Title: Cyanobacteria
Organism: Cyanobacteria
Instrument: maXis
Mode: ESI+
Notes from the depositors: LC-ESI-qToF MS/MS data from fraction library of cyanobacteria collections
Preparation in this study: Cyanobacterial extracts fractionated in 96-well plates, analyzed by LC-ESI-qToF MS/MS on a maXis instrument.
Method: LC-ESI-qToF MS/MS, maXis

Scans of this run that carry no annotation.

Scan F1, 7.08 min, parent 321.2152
92.912 [43]
144.992 [37]
149.143 [50]
165.164 [52]
225.127 [34]
229.092 [41]
269.223 [35]
272.899 [34]
281.251 [41]
305.240 [100]
310.273 [41]
319.136 [86]
319.184 [81]
319.220 [83]

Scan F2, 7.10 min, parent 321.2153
130.007 [46]
168.927 [52]
172.920 [59]
213.092 [70]
235.122 [60]
252.894 [54]
261.125 [63]
264.843 [48]
275.208 [49]
305.250 [52]
307.249 [44]
319.136 [40]
319.166 [62]
319.216 [100]

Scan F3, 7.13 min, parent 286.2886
111.114 [31]
187.174 [33]
201.077 [29]
217.099 [28]
219.278 [29]
220.929 [31]
223.128 [25]
228.899 [26]
240.915 [32]
260.238 [25]
269.303 [24]
284.167 [32]
284.299 [33]
284.330 [100]

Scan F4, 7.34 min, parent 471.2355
157.099 [8]
161.125 [8]
213.081 [8]
230.870 [8]
332.906 [8]
336.927 [8]
351.229 [35]
352.227 [13]
389.701 [8]
411.249 [100]
412.250 [21]
413.260 [8]
447.840 [8]
469.286 [8]

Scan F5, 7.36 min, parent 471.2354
194.112 [7]
201.165 [8]
269.229 [17]
291.210 [43]
292.209 [8]
331.970 [7]
336.963 [8]
351.227 [71]
352.230 [29]
357.204 [8]
411.250 [100]
412.252 [31]
469.226 [7]
469.327 [12]

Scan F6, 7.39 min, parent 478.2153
120.093 [9]
147.121 [8]
157.064 [7]
162.092 [7]
168.062 [7]
181.040 [7]
185.160 [6]
199.073 [7]
244.973 [7]
325.095 [8]
396.241 [7]
410.937 [7]
445.249 [7]
476.254 [100]

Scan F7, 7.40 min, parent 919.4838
74.035 [21]
158.961 [17]
199.152 [19]
226.949 [20]
301.216 [17]
315.144 [19]
351.245 [18]
411.244 [44]
411.284 [19]
471.274 [100]
472.275 [40]
547.054 [21]
750.755 [20]
799.826 [20]

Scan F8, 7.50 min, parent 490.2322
103.055 [53]
161.135 [54]
185.038 [47]
226.956 [49]
278.210 [54]
279.214 [82]
356.907 [56]
414.337 [47]
419.222 [48]
423.226 [57]
424.989 [55]
456.766 [51]
487.314 [100]
487.370 [65]

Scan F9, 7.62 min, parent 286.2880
129.985 [51]
144.100 [55]
184.068 [49]
198.100 [52]
215.207 [51]
220.933 [100]
221.935 [48]
227.010 [66]
233.104 [55]
261.934 [54]
268.301 [96]
279.877 [49]
284.297 [55]
284.337 [71]

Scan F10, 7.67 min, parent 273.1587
96.089 [14]
96.110 [15]
103.074 [16]
117.092 [15]
155.150 [15]
160.137 [22]
188.170 [17]
228.199 [18]
229.215 [59]
230.220 [100]
231.220 [29]
235.049 [17]
260.765 [15]
271.079 [22]

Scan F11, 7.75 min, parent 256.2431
97.102 [41]
124.972 [44]
128.959 [43]
149.126 [50]
171.018 [47]
184.181 [41]
188.102 [56]
195.912 [63]
199.121 [44]
213.926 [100]
220.080 [44]
232.967 [47]
240.266 [57]
254.166 [74]

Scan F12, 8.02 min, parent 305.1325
134.999 [63]
157.084 [72]
163.107 [56]
175.016 [59]
183.027 [60]
183.073 [72]
201.072 [66]
217.085 [100]
236.906 [91]
289.212 [76]
302.292 [60]
303.111 [66]
303.169 [68]

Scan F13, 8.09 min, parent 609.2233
476.219 [50]
477.231 [54]
485.234 [65]
489.229 [51]
503.242 [83]
515.241 [56]
521.219 [51]
531.236 [82]
535.218 [65]
549.254 [47]
559.233 [100]
560.246 [54]
591.258 [55]
591.322 [59]

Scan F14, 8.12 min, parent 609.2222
476.228 [31]
478.230 [37]
487.215 [36]
499.209 [33]
503.242 [34]
515.245 [55]
521.249 [31]
531.238 [61]
532.240 [31]
549.254 [33]
550.254 [100]
551.261 [38]
559.232 [85]
591.260 [64]

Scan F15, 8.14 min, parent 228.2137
100.971 [42]
141.960 [33]
145.931 [48]
145.955 [33]
148.059 [33]
158.960 [100]
163.942 [36]
168.072 [36]
170.992 [38]
171.091 [33]
185.114 [31]
186.954 [31]
188.099 [35]
210.221 [33]

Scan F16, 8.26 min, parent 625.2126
191.040 [48]
220.939 [53]
232.899 [48]
451.216 [80]
492.360 [72]
493.254 [56]
503.235 [90]
523.232 [84]
537.241 [61]
540.260 [49]
565.233 [95]
566.250 [56]
607.258 [62]
623.381 [100]

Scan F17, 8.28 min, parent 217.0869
119.082 [76]
131.109 [100]
135.947 [82]
149.100 [73]
177.094 [65]
192.023 [67]
203.135 [67]
214.951 [73]
214.972 [69]
215.122 [85]

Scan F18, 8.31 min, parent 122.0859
103.951 [24]
105.068 [21]
106.065 [95]
107.072 [100]

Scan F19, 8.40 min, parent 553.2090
170.079 [19]
220.032 [21]
230.941 [20]
231.023 [24]
288.920 [19]
294.156 [18]
419.177 [19]
423.320 [18]
475.961 [20]
505.262 [17]
511.085 [19]
517.018 [19]
529.976 [21]
551.351 [100]

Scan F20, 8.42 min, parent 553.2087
141.055 [21]
200.070 [23]
204.935 [24]
265.143 [19]
282.913 [20]
320.194 [25]
349.929 [22]
380.127 [25]
419.183 [29]
420.059 [21]
481.972 [20]
520.803 [23]
528.987 [20]
551.354 [100]

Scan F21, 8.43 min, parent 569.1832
117.957 [48]
191.037 [53]
226.951 [100]
235.133 [48]
247.138 [46]
303.138 [51]
309.194 [62]
313.192 [55]
327.870 [49]
454.798 [53]
456.837 [47]
529.303 [54]
531.232 [45]
567.303 [63]

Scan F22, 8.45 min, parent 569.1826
158.965 [49]
226.952 [45]
235.127 [39]
247.204 [41]
288.930 [52]
294.937 [44]
295.940 [40]
307.003 [41]
363.926 [57]
403.947 [41]
430.911 [100]
435.178 [47]
522.235 [43]
525.126 [44]

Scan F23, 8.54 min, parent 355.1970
119.071 [72]
135.021 [70]
151.112 [72]
157.103 [78]
168.993 [69]
177.108 [69]
187.059 [80]
210.009 [72]
219.212 [73]
220.930 [72]
233.224 [100]
288.919 [67]
328.210 [67]
353.280 [70]

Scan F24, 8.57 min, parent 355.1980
107.085 [29]
131.093 [42]
151.149 [35]
168.061 [30]
179.183 [39]
252.195 [29]
279.347 [32]
288.923 [100]
289.929 [31]
294.149 [32]
312.908 [29]
325.222 [36]
335.289 [80]
337.292 [39]

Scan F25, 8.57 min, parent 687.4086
145.963 [8]
242.930 [10]
320.953 [8]
333.073 [16]
336.116 [8]
341.078 [8]
355.226 [100]
355.300 [8]
356.230 [18]
357.218 [9]
396.273 [9]
447.158 [9]
684.435 [10]
685.444 [10]

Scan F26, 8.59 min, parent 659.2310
211.103 [44]
220.058 [48]
226.951 [46]
227.966 [48]
238.048 [50]
313.077 [44]
347.072 [54]
353.112 [50]
424.932 [50]
430.921 [43]
553.267 [60]
592.389 [57]
657.306 [48]
657.361 [100]

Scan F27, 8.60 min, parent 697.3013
288.024 [8]
288.923 [10]
294.938 [10]
301.050 [8]
311.288 [8]
357.080 [9]
362.926 [13]
494.880 [9]
525.178 [8]
639.362 [10]
659.286 [100]
660.284 [22]
694.484 [15]
695.277 [9]

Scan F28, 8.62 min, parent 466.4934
190.092 [48]
198.155 [65]
233.109 [43]
257.085 [48]
328.920 [55]
347.210 [59]
397.280 [48]
422.175 [46]
445.220 [52]
448.699 [53]
463.276 [45]
463.306 [100]
463.784 [66]
464.796 [45]

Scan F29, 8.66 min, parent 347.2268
135.002 [85]
201.166 [93]
205.026 [96]
213.071 [67]
251.235 [71]
287.066 [78]
287.145 [73]
288.067 [76]
288.910 [80]
290.939 [95]
301.093 [96]
328.199 [82]
329.072 [80]
345.066 [100]

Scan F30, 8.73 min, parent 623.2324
403.100 [29]
459.295 [32]
460.238 [31]
476.232 [30]
511.274 [29]
523.232 [29]
531.239 [48]
535.234 [31]
549.250 [100]
550.261 [44]
558.235 [29]
559.238 [60]
560.234 [99]
603.385 [45]

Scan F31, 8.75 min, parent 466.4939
129.988 [59]
130.940 [57]
173.158 [70]
242.285 [100]
242.928 [57]
265.960 [60]
288.930 [58]
308.330 [54]
373.183 [58]
373.213 [63]
403.403 [56]
430.058 [57]
433.266 [54]
464.304 [59]

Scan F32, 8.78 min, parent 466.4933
137.131 [35]
152.046 [36]
195.102 [63]
202.962 [26]
256.259 [43]
265.964 [48]
332.938 [34]
333.142 [39]
349.237 [39]
400.953 [33]
450.374 [31]
463.313 [88]
463.781 [100]
464.281 [43]

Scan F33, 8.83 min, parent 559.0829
223.060 [8]
225.196 [7]
268.000 [7]
299.196 [7]
301.211 [100]
302.215 [36]
302.274 [7]
341.229 [8]
357.073 [7]
469.314 [12]
477.093 [7]
555.391 [7]
556.423 [6]
557.344 [7]

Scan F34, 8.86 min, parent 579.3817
111.040 [4]
195.055 [6]
198.015 [4]
221.070 [5]
243.082 [4]
248.051 [4]
295.182 [4]
301.092 [4]
301.174 [7]
301.210 [100]
302.216 [27]
334.092 [6]
442.286 [4]
577.415 [5]

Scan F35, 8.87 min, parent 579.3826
149.101 [3]
181.090 [4]
261.131 [3]
270.269 [3]
277.054 [4]
301.152 [3]
301.211 [100]
302.212 [25]
303.219 [4]
399.322 [3]
465.304 [4]
576.341 [4]
576.384 [6]
577.342 [3]

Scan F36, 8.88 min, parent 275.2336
137.133 [9]
147.004 [8]
157.061 [9]
159.138 [7]
167.139 [8]
212.088 [8]
257.248 [100]
258.251 [15]
259.252 [14]
259.289 [9]
273.126 [12]
273.170 [21]
273.228 [7]
273.288 [9]

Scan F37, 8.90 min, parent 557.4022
168.071 [6]
201.063 [5]
217.046 [5]
227.075 [5]
231.953 [5]
301.211 [100]
302.215 [22]
303.217 [16]
317.193 [5]
342.237 [6]
349.138 [6]
356.085 [5]
357.081 [6]
555.290 [9]

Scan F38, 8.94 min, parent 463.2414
115.950 [79]
152.948 [70]
227.209 [77]
258.145 [100]
317.210 [73]
327.939 [75]
338.913 [79]
347.221 [77]
349.315 [86]
364.150 [71]
394.207 [75]
460.255 [79]
461.298 [89]
461.481 [91]

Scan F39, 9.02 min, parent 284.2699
91.061 [67]
121.097 [63]
135.113 [67]
149.132 [100]
179.182 [60]
181.151 [59]
186.184 [58]
189.128 [60]
201.059 [59]
217.105 [70]
233.875 [69]
241.954 [59]
248.247 [77]
268.306 [55]

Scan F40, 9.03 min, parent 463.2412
107.095 [80]
135.111 [100]
142.957 [86]
170.081 [82]
235.158 [86]
242.279 [86]
248.049 [86]
353.198 [82]
353.295 [90]
371.215 [90]
391.104 [80]
441.185 [84]
460.277 [88]
460.315 [82]

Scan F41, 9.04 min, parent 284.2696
93.066 [57]
102.093 [55]
109.063 [44]
111.120 [54]
115.077 [58]
117.958 [39]
150.138 [47]
151.144 [40]
160.143 [100]
163.149 [77]
167.143 [41]
215.042 [50]
241.159 [59]
265.247 [56]

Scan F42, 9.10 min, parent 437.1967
177.108 [78]
223.115 [76]
301.087 [73]
320.863 [75]
334.159 [76]
363.801 [73]
371.172 [98]
379.181 [93]
397.128 [76]
397.191 [73]
434.257 [69]
435.165 [69]
435.222 [95]
435.256 [100]

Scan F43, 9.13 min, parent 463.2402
152.073 [100]
237.155 [83]
242.284 [44]
330.919 [80]
373.202 [89]
377.238 [68]
393.208 [80]
402.261 [81]
460.388 [83]
461.084 [72]
461.234 [83]

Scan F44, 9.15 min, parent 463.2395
131.002 [57]
152.067 [64]
170.087 [80]
184.890 [78]
242.277 [100]
270.978 [70]
271.313 [76]
290.088 [62]
357.068 [67]
375.281 [62]
397.267 [62]
402.129 [72]
417.112 [72]
460.789 [61]

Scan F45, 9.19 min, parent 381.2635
109.101 [92]
127.111 [100]
131.002 [43]
133.977 [39]
167.033 [50]
239.253 [44]
245.072 [49]
245.118 [47]
259.234 [41]
302.232 [42]
342.178 [45]
365.340 [47]
373.210 [44]
379.191 [84]

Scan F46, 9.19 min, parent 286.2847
121.099 [6]
128.935 [7]
168.120 [6]
191.877 [7]
218.920 [6]
229.896 [6]
248.247 [5]
249.736 [5]
267.241 [5]
284.296 [100]
284.333 [6]

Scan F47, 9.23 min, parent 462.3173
110.102 [6]
111.118 [6]
112.073 [9]
123.114 [8]
125.142 [6]
140.069 [22]
151.152 [7]
168.065 [100]
169.070 [16]
186.076 [10]
277.285 [6]
278.108 [6]
278.303 [6]
351.193 [6]

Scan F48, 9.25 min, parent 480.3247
85.955 [10]
126.144 [7]
140.070 [36]
144.077 [8]
168.065 [100]
169.062 [15]
170.066 [7]
195.144 [7]
207.206 [8]
212.089 [15]
418.340 [9]
436.329 [7]
450.246 [8]
462.351 [9]

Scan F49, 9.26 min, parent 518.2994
134.021 [22]
140.080 [22]
147.067 [17]
168.069 [19]
208.059 [40]
221.064 [55]
250.129 [18]
253.054 [21]
276.085 [100]
277.089 [23]
344.209 [20]
451.194 [21]
500.331 [32]
501.331 [31]

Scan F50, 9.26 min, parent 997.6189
208.058 [10]
221.066 [11]
250.063 [9]
252.018 [9]
276.087 [19]
500.335 [16]
502.351 [82]
503.225 [12]
503.357 [55]
504.357 [11]
518.346 [100]
519.345 [13]
520.351 [11]
527.150 [9]

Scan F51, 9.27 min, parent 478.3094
123.118 [10]
140.069 [21]
168.064 [100]
169.070 [10]
186.078 [9]
208.094 [11]
210.084 [23]
212.087 [18]
228.090 [9]
293.140 [10]
301.222 [9]
437.315 [12]
441.290 [9]
476.296 [10]

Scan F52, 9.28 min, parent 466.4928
110.104 [47]
215.261 [56]
242.283 [41]
265.954 [34]
271.316 [48]
309.194 [39]
327.928 [41]
414.336 [36]
423.315 [36]
431.281 [41]
432.265 [46]
463.279 [50]
463.779 [100]
464.293 [74]

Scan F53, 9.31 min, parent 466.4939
243.905 [75]
261.070 [69]
284.943 [67]
329.845 [95]
330.181 [98]
381.188 [67]
391.211 [73]
402.761 [75]
423.342 [78]
425.347 [100]
458.725 [75]
463.177 [75]
463.778 [84]
464.301 [85]

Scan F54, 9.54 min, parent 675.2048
125.096 [44]
226.955 [72]
269.964 [43]
300.919 [43]
401.937 [52]
407.137 [100]
469.916 [52]
472.901 [48]
628.268 [60]
629.286 [41]
642.417 [95]
642.932 [54]
662.458 [60]
673.420 [62]

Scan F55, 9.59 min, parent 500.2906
140.965 [21]
146.122 [17]
158.963 [33]
184.888 [25]
192.068 [24]
219.118 [22]
226.951 [100]
285.098 [21]
362.949 [19]
464.283 [22]
467.797 [18]
468.702 [18]
483.806 [22]
497.300 [20]

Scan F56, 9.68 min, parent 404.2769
129.993 [50]
145.104 [43]
157.101 [57]
159.117 [36]
178.135 [40]
181.119 [49]
197.129 [35]
245.228 [48]
349.191 [41]
362.273 [36]
365.325 [55]
367.325 [35]
383.324 [100]
401.335 [43]

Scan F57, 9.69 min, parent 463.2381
226.955 [87]
242.273 [70]
262.925 [75]
270.316 [66]
303.233 [79]
347.793 [75]
397.427 [91]
417.174 [80]
422.078 [64]
423.324 [100]
425.264 [84]
427.364 [64]
435.370 [71]
461.294 [64]

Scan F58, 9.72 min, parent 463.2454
184.102 [97]
227.120 [76]
242.283 [100]
248.960 [62]
270.313 [76]
292.221 [57]
338.167 [64]
393.204 [61]
398.801 [55]
419.367 [62]
421.420 [61]
423.315 [84]
423.354 [61]
461.279 [70]

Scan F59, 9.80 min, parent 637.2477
459.216 [7]
473.233 [18]
476.225 [7]
503.243 [11]
531.234 [6]
549.285 [9]
550.281 [9]
559.268 [100]
560.270 [45]
561.274 [15]
587.265 [28]
588.266 [11]
619.290 [67]
620.293 [25]

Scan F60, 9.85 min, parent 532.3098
136.077 [60]
188.103 [49]
226.951 [100]
231.129 [47]
298.167 [49]
306.262 [47]
395.224 [63]
395.722 [60]
398.904 [62]
454.739 [54]
477.761 [55]
479.346 [55]
529.320 [62]
529.437 [48]

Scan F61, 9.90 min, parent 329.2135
117.099 [42]
205.098 [35]
239.093 [40]
253.147 [42]
258.152 [33]
268.265 [39]
269.274 [36]
276.851 [36]
285.275 [34]
286.279 [100]
287.286 [39]
288.288 [35]
298.170 [37]
308.222 [40]

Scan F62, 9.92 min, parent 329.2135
103.073 [30]
113.062 [34]
181.156 [27]
203.817 [41]
205.089 [37]
240.266 [27]
259.118 [27]
266.025 [32]
267.272 [79]
285.278 [54]
286.281 [100]
287.285 [57]
304.292 [27]
327.215 [27]

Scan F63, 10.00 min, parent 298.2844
114.138 [57]
124.958 [61]
137.019 [60]
158.969 [79]
184.889 [100]
283.175 [86]

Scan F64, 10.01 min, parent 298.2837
109.100 [81]
133.084 [75]
184.887 [65]
201.150 [60]
211.072 [56]
234.149 [68]
258.285 [67]
258.911 [63]
261.102 [62]
277.163 [100]
283.173 [94]
296.140 [75]
296.294 [68]

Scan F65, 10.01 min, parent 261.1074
117.956 [41]
127.035 [38]
178.901 [37]
219.979 [34]
239.029 [47]
259.077 [100]
259.154 [32]

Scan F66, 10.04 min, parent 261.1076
87.987 [49]
153.093 [71]
174.949 [46]
194.930 [66]
244.169 [53]
259.083 [100]

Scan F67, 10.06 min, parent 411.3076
123.114 [88]
140.958 [88]
161.134 [75]
162.088 [89]
172.112 [100]
173.079 [82]
173.134 [75]
176.122 [72]
186.216 [81]
187.054 [93]
245.103 [77]
345.237 [77]
353.288 [74]
395.327 [98]

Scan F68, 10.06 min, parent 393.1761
125.107 [56]
129.048 [44]
149.031 [63]
150.026 [46]
158.963 [52]
163.144 [43]
172.143 [50]
226.950 [100]
282.887 [49]
296.307 [46]
329.249 [50]
383.160 [50]
391.144 [44]
391.203 [44]

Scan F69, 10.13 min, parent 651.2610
473.230 [27]
474.239 [9]
478.222 [10]
503.242 [10]
549.284 [11]
550.296 [11]
559.269 [100]
560.273 [45]
561.280 [18]
577.282 [11]
578.275 [9]
587.262 [28]
633.309 [48]
634.308 [33]

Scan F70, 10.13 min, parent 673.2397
131.073 [35]
158.963 [39]
226.951 [34]
265.966 [40]
401.935 [36]
555.235 [39]
599.257 [100]
600.265 [48]
627.254 [48]
628.200 [47]
631.371 [39]
656.290 [53]
670.419 [35]
671.405 [48]

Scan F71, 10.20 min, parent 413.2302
171.015 [36]
208.176 [12]
213.162 [11]
301.141 [100]
301.230 [14]
306.890 [14]
335.260 [14]
350.135 [12]
353.345 [14]
388.324 [13]
410.212 [12]
410.475 [37]
411.157 [11]
411.689 [17]

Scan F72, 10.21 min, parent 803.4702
189.017 [3]
200.947 [3]
226.951 [5]
294.934 [4]
301.140 [13]
303.850 [3]
413.264 [100]
414.271 [29]
414.361 [3]
415.260 [5]
416.274 [4]
430.920 [7]
801.486 [3]
803.475 [4]

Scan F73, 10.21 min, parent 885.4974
226.951 [21]
265.958 [9]
313.877 [7]
410.472 [15]
412.484 [7]
413.266 [25]
414.267 [18]
492.568 [8]
494.567 [100]
495.299 [71]
495.569 [33]
496.300 [47]
497.306 [9]
881.625 [7]

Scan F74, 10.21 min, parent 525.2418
184.883 [40]
185.043 [18]
229.031 [18]
234.232 [23]
290.102 [18]
292.262 [18]
323.046 [18]
355.222 [20]
377.173 [19]
386.984 [18]
395.157 [19]
490.310 [20]
522.598 [100]
523.610 [46]

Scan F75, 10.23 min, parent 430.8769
109.102 [15]
127.115 [8]
158.964 [9]
162.013 [7]
172.123 [7]
216.920 [8]
226.889 [8]
226.952 [100]
311.297 [13]
315.102 [7]
429.182 [8]
429.241 [11]
429.306 [13]
429.361 [7]

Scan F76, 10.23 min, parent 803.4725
158.965 [5]
189.104 [6]
226.950 [14]
227.967 [5]
262.919 [5]
301.143 [11]
333.979 [5]
383.258 [6]
413.267 [100]
414.270 [19]
415.271 [11]
430.913 [10]
566.950 [7]
800.382 [6]

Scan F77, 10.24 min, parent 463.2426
133.086 [55]
186.078 [46]
226.956 [43]
242.277 [53]
349.168 [52]
363.225 [42]
385.232 [44]
391.239 [41]
395.205 [46]
400.206 [47]
425.261 [43]
460.274 [52]
461.165 [44]
461.284 [100]

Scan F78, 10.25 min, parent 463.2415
143.958 [58]
173.986 [61]
242.287 [94]
243.911 [69]
257.954 [62]
329.198 [58]
363.175 [83]
393.219 [69]
394.097 [81]
406.833 [61]
414.313 [59]
461.290 [69]
461.405 [78]
461.726 [100]

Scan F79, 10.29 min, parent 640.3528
158.962 [51]
165.012 [52]
226.952 [100]
252.875 [55]
298.167 [71]
396.150 [52]
441.357 [57]
478.758 [60]
532.362 [63]
562.216 [56]
570.318 [55]
608.393 [55]
624.226 [55]
637.306 [77]

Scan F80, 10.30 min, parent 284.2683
55.936 [71]
104.969 [100]
153.128 [60]
199.081 [95]
246.726 [67]
266.276 [63]
267.141 [57]

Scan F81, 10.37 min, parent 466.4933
120.085 [19]
158.966 [21]
183.853 [21]
191.916 [22]
226.955 [22]
242.283 [18]
243.938 [18]
347.365 [18]
427.278 [45]
428.291 [24]
463.277 [100]
463.770 [47]
464.299 [62]
464.770 [20]

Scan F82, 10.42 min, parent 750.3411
209.130 [3]
431.922 [3]
447.966 [3]
653.312 [4]
693.352 [5]
694.358 [5]
695.352 [6]
709.379 [100]
710.383 [54]
711.378 [45]
712.379 [20]
713.383 [6]
746.840 [5]
747.840 [4]

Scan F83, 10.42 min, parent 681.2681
217.110 [47]
221.081 [65]
226.954 [63]
385.172 [46]
449.267 [45]
475.953 [43]
531.316 [43]
565.285 [100]
593.316 [44]
594.309 [46]
595.321 [59]
613.344 [51]
678.466 [62]
679.598 [50]

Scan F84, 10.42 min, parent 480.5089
210.040 [59]
216.926 [62]
242.288 [59]
254.288 [64]
285.171 [58]
343.265 [68]
347.919 [58]
365.363 [55]
377.733 [55]
407.162 [69]
411.110 [58]
441.291 [100]
442.327 [65]
478.533 [84]

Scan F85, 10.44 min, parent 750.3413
226.949 [4]
653.326 [2]
693.351 [6]
694.350 [3]
695.330 [2]
709.379 [100]
710.022 [2]
710.383 [43]
711.378 [46]
712.383 [20]
713.383 [4]
714.380 [2]
746.836 [2]
747.844 [2]

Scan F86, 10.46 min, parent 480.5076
170.965 [45]
184.888 [40]
226.955 [44]
257.308 [50]
268.117 [48]
283.952 [52]
315.059 [40]
342.216 [43]
345.251 [50]
441.303 [100]
467.271 [46]
478.188 [44]
478.280 [47]
478.336 [50]

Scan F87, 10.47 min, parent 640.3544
132.989 [57]
149.101 [51]
183.104 [63]
219.171 [63]
226.955 [56]
283.260 [55]
374.823 [63]
566.930 [64]
567.897 [55]
573.816 [54]
603.895 [61]
636.457 [61]
637.385 [100]
637.448 [62]

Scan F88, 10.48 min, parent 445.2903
153.049 [27]
158.964 [31]
197.232 [23]
226.956 [76]
238.906 [24]
243.970 [23]
251.018 [24]
260.884 [28]
293.134 [23]
354.224 [23]
373.076 [27]
415.424 [28]
442.304 [100]
443.307 [53]

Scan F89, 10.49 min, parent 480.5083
129.055 [75]
158.964 [61]
184.888 [67]
223.101 [100]
255.833 [61]
274.925 [73]
301.914 [61]
324.174 [61]
393.312 [73]
400.193 [66]
407.194 [66]
410.329 [59]
441.314 [91]
478.347 [70]

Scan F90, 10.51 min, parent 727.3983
135.005 [42]
155.074 [39]
184.896 [46]
226.948 [100]
293.894 [39]
320.863 [91]
325.271 [48]
524.823 [51]
592.811 [52]
612.228 [39]
656.459 [40]
659.450 [39]
685.435 [59]
724.411 [40]

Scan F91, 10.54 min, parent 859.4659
158.959 [28]
206.039 [27]
226.947 [100]
243.945 [30]
295.181 [25]
320.860 [40]
402.800 [26]
430.917 [29]
463.304 [25]
482.772 [24]
559.929 [26]
616.439 [30]
644.191 [30]
857.563 [25]
